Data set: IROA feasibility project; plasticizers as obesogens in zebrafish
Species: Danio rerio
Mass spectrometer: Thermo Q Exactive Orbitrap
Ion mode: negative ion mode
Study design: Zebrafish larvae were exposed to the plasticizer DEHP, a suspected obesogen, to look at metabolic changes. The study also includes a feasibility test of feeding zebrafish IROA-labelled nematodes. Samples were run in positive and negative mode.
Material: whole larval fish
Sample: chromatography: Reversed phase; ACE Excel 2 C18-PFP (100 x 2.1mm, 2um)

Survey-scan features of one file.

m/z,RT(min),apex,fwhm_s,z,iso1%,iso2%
89.075,3.13,1.6e5,1,-,-,-
88.899,3.13,1.2e5,1,-,-,-
160.918,3.13,2.1e4,2,-,-,-
88.901,3.14,9.1e4,1,-,-,-
321.048,3.15,1.6e5,5,-,-,-
134.036,3.15,2.8e4,4,-,-,-
167.021,3.17,4.6e4,5,-,-,-
411.044,3.17,2.2e4,4,-,-,-
231.978,3.17,2.3e4,12,-,-,-
100.988,3.18,7.5e4,3,-,-,-
236.079,3.18,5.0e4,5,-,-,-
154.026,3.18,2.1e4,3,-,-,-
259.876,3.18,3.6e4,36,-,-,-
197.031,3.18,7.3e4,4,-,-,-
194.068,3.18,5.8e4,5,-,-,-
238.094,3.19,2.7e4,4,-,-,-
198.894,3.20,2.4e4,3,-,-,-
256.902,3.20,2.2e4,6,-,-,-
232.902,3.21,8.8e4,248,-,-,-
322.067,3.21,2.4e4,5,-,-,-
89.075,3.22,1.6e5,1,-,-,-
342.043,3.23,1.0e5,5,1,13,-
89.077,3.23,6.6e4,2,-,-,-
448.006,3.23,2.6e4,4,-,-,-
240.051,3.23,2.3e4,2,-,-,-
432.041,3.24,4.0e4,5,-,-,-
88.901,3.26,1.1e5,1,-,-,-
128.980,3.26,9.2e4,246,-,-,-
100.988,3.26,8.5e4,7,-,-,-
352.931,3.27,2.1e4,2,-,-,-
89.074,3.28,1.3e5,1,-,-,-
89.011,3.30,1.2e5,2,-,-,-
265.049,3.30,4.3e4,4,-,-,-
115.999,3.32,2.2e4,2,-,-,-
88.899,3.33,1.4e5,1,-,-,-
362.050,3.35,7.0e4,5,-,-,-
88.901,3.35,7.5e4,1,-,-,-
298.916,3.38,3.9e4,10,-,-,-
89.075,3.39,1.7e5,1,-,-,-
100.988,3.39,9.9e4,21,-,-,-
88.901,3.39,9.5e4,1,-,-,-
238.877,3.39,2.5e4,2,-,-,-
310.025,3.40,6.9e4,5,-,-,-
322.061,3.40,2.6e4,4,-,-,-
97.004,3.40,2.3e4,2,-,-,-
316.044,3.40,6.4e4,6,-,-,-
383.123,3.40,3.3e4,3,-,-,-
354.015,3.40,2.3e4,4,-,-,-
360.033,3.41,3.3e4,5,-,-,-
148.954,3.41,5.8e4,10,-,-,-
389.143,3.41,5.0e4,3,-,-,-
244.045,3.41,2.4e4,3,-,-,-
378.011,3.41,2.2e4,1,-,-,-
131.998,3.42,2.8e4,5,-,-,-
160.918,3.42,2.2e4,2,-,-,-
132.995,3.42,1.0e5,6,-,-,-
210.972,3.42,5.4e4,5,-,-,-
292.044,3.42,4.3e4,5,-,-,-
242.067,3.42,4.3e4,5,-,-,-
187.090,3.42,3.7e4,5,-,-,-
298.064,3.42,3.7e4,4,-,-,-
119.947,3.42,2.5e4,7,-,-,-
114.984,3.43,2.1e4,4,-,-,-
88.899,3.43,1.4e5,3,-,-,-
238.025,3.43,3.6e4,4,-,-,-
212.967,3.43,3.0e4,7,-,-,-
148.990,3.44,2.5e4,5,-,-,-
219.893,3.46,2.1e4,3,-,-,-
330.922,3.46,2.4e4,1,-,-,-
88.901,3.47,1.0e5,1,-,-,-
256.955,3.48,5.0e4,241,-,-,-
112.989,3.49,2.2e4,2,-,-,-
149.009,3.50,2.0e4,3,-,-,-
100.985,3.52,2.8e4,10,-,-,-
180.999,3.53,2.8e4,3,-,-,-
198.894,3.53,2.3e4,1,-,-,-
256.903,3.53,2.4e4,3,-,-,-
89.010,3.55,1.5e5,1,-,-,-
93.008,3.58,4.1e4,245,-,-,-
248.040,3.58,2.5e4,3,-,-,-
88.901,3.58,9.4e4,2,-,-,-
246.025,3.58,5.5e4,5,-,-,-
89.076,3.59,1.2e5,3,-,-,-
268.033,3.59,4.9e4,5,-,-,-
179.045,3.60,5.2e4,5,-,-,-
307.995,3.60,2.5e4,4,-,-,-
314.037,3.60,1.2e5,5,1,15,-
224.042,3.60,3.3e4,4,-,-,-
321.048,3.61,1.0e5,5,1,15,-
145.051,3.63,1.6e5,5,1,9,-
130.014,3.63,2.5e4,5,-,-,-
411.044,3.63,2.3e4,2,-,-,-
89.011,3.63,9.1e4,2,-,-,-
127.040,3.63,2.3e4,4,-,-,-
213.038,3.64,2.1e4,4,-,-,-
219.893,3.65,2.5e4,1,-,-,-
219.949,3.65,2.0e4,3,-,-,-
290.933,3.66,2.2e4,3,-,-,-
328.907,3.68,3.6e4,3,-,-,-
88.901,3.69,1.0e5,1,-,-,-
89.077,3.69,8.1e4,2,-,-,-
89.075,3.72,1.5e5,3,-,-,-
100.988,3.72,8.0e4,12,-,-,-
307.928,3.72,5.6e4,234,-,-,-
162.988,3.73,2.3e4,3,-,-,-
198.894,3.75,2.7e4,4,-,-,-
259.876,3.76,3.5e4,14,-,-,-
219.893,3.76,2.4e4,3,-,-,-
440.885,3.77,2.1e4,5,-,-,-
88.901,3.78,8.0e4,4,-,-,-
136.932,3.78,2.2e4,2,-,-,-
148.943,3.78,2.1e4,7,-,-,-
302.899,3.79,2.1e4,5,-,-,-
340.937,3.79,3.2e4,5,-,-,-
268.953,3.80,3.4e4,20,-,-,-
226.928,3.80,2.1e4,2,-,-,-
230.114,3.81,3.5e4,5,-,-,-
88.899,3.81,1.6e5,2,-,-,-
88.966,3.81,1.7e5,6,-,-,-
315.066,3.84,3.8e4,5,-,-,-
308.914,3.85,2.5e4,3,-,-,-
89.077,3.86,4.9e4,1,-,-,-
144.945,3.87,2.2e4,2,-,-,-
216.939,3.87,2.0e4,42,-,-,-
88.899,3.89,1.5e5,4,-,-,-
115.015,3.90,2.2e4,7,-,-,-
144.945,3.92,2.2e4,3,-,-,-
238.877,3.95,3.3e4,2,-,-,-
198.894,3.96,2.6e4,2,-,-,-
89.075,3.97,1.5e5,2,-,-,-
88.901,3.97,8.2e4,2,-,-,-
170.941,3.99,4.2e4,94,-,-,-
117.056,4.01,6.7e4,5,-,-,-
330.922,4.04,2.3e4,5,-,-,-
98.024,4.04,2.2e4,14,-,-,-
160.918,4.05,2.4e4,3,-,-,-
89.076,4.05,1.5e5,2,-,-,-
89.075,4.05,1.7e5,2,-,-,-
88.901,4.05,9.3e4,3,-,-,-
144.945,4.07,2.4e4,1,-,-,-
219.893,4.09,2.0e4,6,-,-,-
312.895,4.10,3.6e4,39,-,-,-
198.894,4.11,3.6e4,5,-,-,-
89.010,4.13,1.5e5,5,-,-,-
100.988,4.13,1.0e5,47,-,-,-
188.913,4.13,7.6e4,252,-,-,-
222.936,4.13,2.9e4,5,-,-,-
308.930,4.15,2.0e4,1,-,-,-
240.928,4.16,9.7e4,263,-,-,-
89.076,4.19,1.2e5,1,-,-,-
88.902,4.19,8.1e4,1,-,-,-
322.898,4.20,5.1e4,162,-,-,-
196.921,4.24,6.8e4,253,-,-,-
352.931,4.24,2.4e4,3,-,-,-
231.978,4.25,2.3e4,4,-,-,-
156.962,4.31,2.6e4,37,-,-,-
88.902,4.32,9.6e4,1,-,-,-
78.958,4.32,2.3e4,4,-,-,-
256.902,4.33,2.4e4,4,-,-,-
89.077,4.34,4.4e4,3,-,-,-
89.075,4.36,1.5e5,1,-,-,-
88.899,4.37,1.5e5,1,-,-,-
334.920,4.37,7.5e4,232,-,-,-
89.077,4.37,5.4e4,2,-,-,-
84.990,4.38,1.3e5,389,-,-,-
310.931,4.38,2.3e4,6,-,-,-
130.014,4.43,2.5e4,2,-,-,-
89.011,4.43,1.4e5,4,-,-,-
89.076,4.44,9.2e4,2,-,-,-
198.894,4.46,2.7e4,5,-,-,-
224.963,4.47,4.1e4,137,-,-,-
202.941,4.47,7.2e4,239,-,-,-
424.921,4.47,5.1e4,235,-,-,-
290.947,4.48,3.3e4,5,-,-,-
88.901,4.48,1.0e5,2,-,-,-
308.930,4.48,2.3e4,5,-,-,-
118.987,4.49,5.1e4,235,-,-,-
530.880,4.49,2.7e4,4,-,-,-
88.899,4.50,1.3e5,2,-,-,-
78.958,4.50,2.3e4,12,-,-,-
246.970,4.51,2.6e4,11,-,-,-
88.899,4.54,1.1e5,1,-,-,-
89.076,4.54,7.0e4,5,-,-,-
256.902,4.54,2.4e4,4,-,-,-
88.899,4.56,1.6e5,2,-,-,-
263.939,4.58,2.1e4,2,-,-,-
344.880,4.61,2.3e4,5,-,-,-
440.884,4.61,2.1e4,2,-,-,-
308.915,4.62,2.4e4,6,-,-,-
230.975,4.62,2.1e4,4,-,-,-
219.893,4.62,2.6e4,2,-,-,-
88.901,4.63,1.2e5,2,-,-,-
131.035,4.64,5.2e4,5,-,-,-
263.939,4.64,2.2e4,4,-,-,-
238.877,4.65,2.6e4,4,-,-,-
88.899,4.66,1.3e5,1,-,-,-
160.918,4.68,2.1e4,2,-,-,-
352.931,4.68,2.1e4,2,-,-,-
208.947,4.70,3.1e4,29,-,-,-
88.901,4.73,1.0e5,2,-,-,-
